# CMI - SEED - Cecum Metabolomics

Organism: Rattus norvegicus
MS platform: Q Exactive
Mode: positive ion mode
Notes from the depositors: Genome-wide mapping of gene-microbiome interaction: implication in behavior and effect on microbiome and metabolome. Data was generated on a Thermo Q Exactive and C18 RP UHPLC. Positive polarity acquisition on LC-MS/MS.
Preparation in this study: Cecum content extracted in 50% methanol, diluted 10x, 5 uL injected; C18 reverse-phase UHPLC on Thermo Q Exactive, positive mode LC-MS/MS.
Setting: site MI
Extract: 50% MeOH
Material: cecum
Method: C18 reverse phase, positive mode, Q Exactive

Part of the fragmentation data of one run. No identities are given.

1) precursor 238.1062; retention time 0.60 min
238.1046=999 143.9822=71 132.0793=83 101.0594=159 67.9942=65 58.0656=140.

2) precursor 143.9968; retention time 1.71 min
122.0191=426 121.9661=91 120.9805=56 120.0235=439 117.0696=23 102.9702=154 102.0132=31 97.0077=105 84.9597=999.

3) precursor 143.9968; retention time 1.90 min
122.0192=435 121.9661=82 120.9807=26 120.0236=437 102.9704=140 102.0130=33 97.0075=118 84.9597=999 78.9971=55.

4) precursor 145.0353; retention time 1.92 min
122.0191=999 121.9659=140 104.0085=23 102.9701=26 97.0076=62 84.9597=180 62.9294=22.

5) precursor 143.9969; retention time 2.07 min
122.0192=643 121.9661=174 120.9804=31 120.0235=551 116.0023=22 102.9703=172 102.0129=31 97.0076=183 84.9597=999.

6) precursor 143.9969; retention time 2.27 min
122.0192=617 121.9660=141 120.0235=583 102.9698=128 102.0127=27 97.0076=187 84.9598=999 78.9973=30.

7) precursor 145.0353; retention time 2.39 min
122.0191=999 121.9660=211 104.0086=23 103.9555=23 97.0075=83 84.9597=167 78.9971=21 62.9295=23.

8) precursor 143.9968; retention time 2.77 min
134.0125=21 122.0191=824 121.9660=285 121.0267=20 120.9804=25 120.9651=26 120.0235=601 103.9558=20 102.9700=129 102.0130=31 97.0076=242 84.9597=999 78.9972=37 62.9293=26 56.9651=22.

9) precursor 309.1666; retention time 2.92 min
309.1677=999 181.9673=64 55.0549=51 52.0729=55.

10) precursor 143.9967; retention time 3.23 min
122.0190=993 121.9660=373 121.0268=46 120.9807=38 120.9650=28 120.0234=735 117.0698=105 115.0541=27 104.0086=47 103.9554=37 103.0544=39 102.9701=154 102.0126=49 97.0074=239 84.9597=999 78.9971=43 60.9581=34 56.9652=25.

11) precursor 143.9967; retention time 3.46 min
128.0620=28 122.0191=934 121.9659=426 120.9808=44 120.0234=779 103.9558=30 102.9702=146 102.0130=87 97.0074=230 84.9597=999 78.9972=39 62.9293=40 60.9868=24 60.9581=22 56.9652=32.

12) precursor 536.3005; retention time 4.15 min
536.3008=999 397.1130=102 359.1938=87 270.0907=74 182.1847=78 109.0140=64 100.0343=66 53.9211=54.

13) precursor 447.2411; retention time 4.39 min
447.2399=999 390.4704=251 388.4473=217 337.1888=194 160.0671=218 111.9423=170 66.9948=208 65.0811=181 53.9011=153.

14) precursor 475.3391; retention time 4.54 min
475.3401=999 434.2855=31 433.2821=106 344.0960=20 95.0854=23 91.8985=16.

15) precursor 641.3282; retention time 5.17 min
412.5079=31 349.1489=124 338.1525=42 337.1493=652 315.1674=179 225.0685=38 224.0656=999 212.0652=360 188.8487=28 84.9875=25.

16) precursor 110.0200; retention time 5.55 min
96.0091=97 90.9476=23 87.0040=999 77.9989=133 72.9373=26 67.0545=42.

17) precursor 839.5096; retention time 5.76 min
688.8159=25 465.2308=25 447.2199=38 430.2108=117 429.2084=800 427.1909=127 412.2001=123 411.1975=999 410.1940=30 409.1817=164 295.9249=21.

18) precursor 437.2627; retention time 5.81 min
437.2606=999 159.1172=120 113.0723=47 81.0703=47 69.0698=43.

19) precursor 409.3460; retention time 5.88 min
409.3503=999 201.1636=508 187.1480=310 177.1637=285 175.1480=365 173.1323=267 161.1327=419 159.1169=362 149.1324=346 147.1171=354 135.1166=329 133.1011=320 121.1009=508 119.0855=418 109.1012=623 107.0854=526 95.0855=809 81.0700=409.

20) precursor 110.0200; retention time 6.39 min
96.0093=100 90.9476=21 87.0040=999 81.0700=37 77.9988=103 74.9976=21 72.9374=37 69.0449=26 67.0545=83.

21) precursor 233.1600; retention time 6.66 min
174.1284=999 172.8484=229 148.1124=489.

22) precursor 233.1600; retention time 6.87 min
217.1572=424 174.1277=999 171.0822=445 162.1286=580 148.1117=897 77.9211=351.

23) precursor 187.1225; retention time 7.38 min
187.1227=999 179.1351=12 122.9645=26 90.0701=16 88.0216=102 56.0318=13.

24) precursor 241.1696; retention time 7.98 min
241.1699=999 157.1015=102.

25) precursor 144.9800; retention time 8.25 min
144.9820=43 121.9660=999 120.9649=25 103.9555=132 62.9294=217.

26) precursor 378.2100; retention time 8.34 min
378.2137=61 356.1946=73 355.1922=793 353.1801=51 338.1879=163 337.1820=999 336.1704=65 335.1666=490 333.1517=147 285.7245=39 278.2133=39 178.8966=34 72.9376=47.

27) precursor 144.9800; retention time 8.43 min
144.9817=32 121.9660=999 120.9649=23 103.9555=129 62.9294=207.

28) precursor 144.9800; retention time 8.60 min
144.9819=44 121.9660=999 103.9554=125 62.9294=204.

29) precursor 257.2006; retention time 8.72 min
257.2017=999 228.1894=67 182.8022=70 173.9888=110 87.9771=121 60.9972=53.

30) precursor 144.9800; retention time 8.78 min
144.9823=43 121.9660=999 103.9555=144 62.9294=204.

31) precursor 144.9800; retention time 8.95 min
144.9821=45 121.9660=999 120.9649=40 103.9554=149 62.9294=186.

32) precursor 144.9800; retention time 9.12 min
144.9819=42 121.9660=999 120.9649=22 103.9554=123 62.9294=213.

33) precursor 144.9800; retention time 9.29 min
144.9821=43 121.9660=999 103.9555=138 62.9294=225.

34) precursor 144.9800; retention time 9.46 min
144.9822=35 121.9660=999 120.9646=33 103.9554=147 62.9294=197.

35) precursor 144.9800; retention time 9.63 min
144.9824=44 121.9661=999 120.9648=56 103.9555=156 62.9294=178.

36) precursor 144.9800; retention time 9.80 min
144.9821=35 121.9661=999 120.9650=39 103.9556=137 62.9294=180.

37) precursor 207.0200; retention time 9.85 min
184.0016=110 165.9911=79 156.9904=28 133.9745=283 116.9721=35 115.9640=999.

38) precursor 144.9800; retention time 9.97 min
144.9821=40 121.9661=999 120.9650=21 103.9557=145 62.9295=179.

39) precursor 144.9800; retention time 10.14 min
121.9661=999 103.9555=117 62.9294=189.

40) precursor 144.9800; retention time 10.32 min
144.9818=54 121.9660=999 120.9647=24 103.9554=133 62.9293=222.

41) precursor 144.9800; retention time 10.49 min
144.9821=24 121.9660=999 103.9556=158 91.9131=29 62.9294=166.

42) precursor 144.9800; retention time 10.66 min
121.9660=999 103.9555=115 62.9294=209.

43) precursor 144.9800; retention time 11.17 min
121.9660=999 103.9555=179 62.9293=210.

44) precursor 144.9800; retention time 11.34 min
121.9660=999 120.9649=29 103.9555=128 72.9159=26 62.9294=168.

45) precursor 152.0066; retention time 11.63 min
133.9747=198 97.0094=367 88.0042=999.
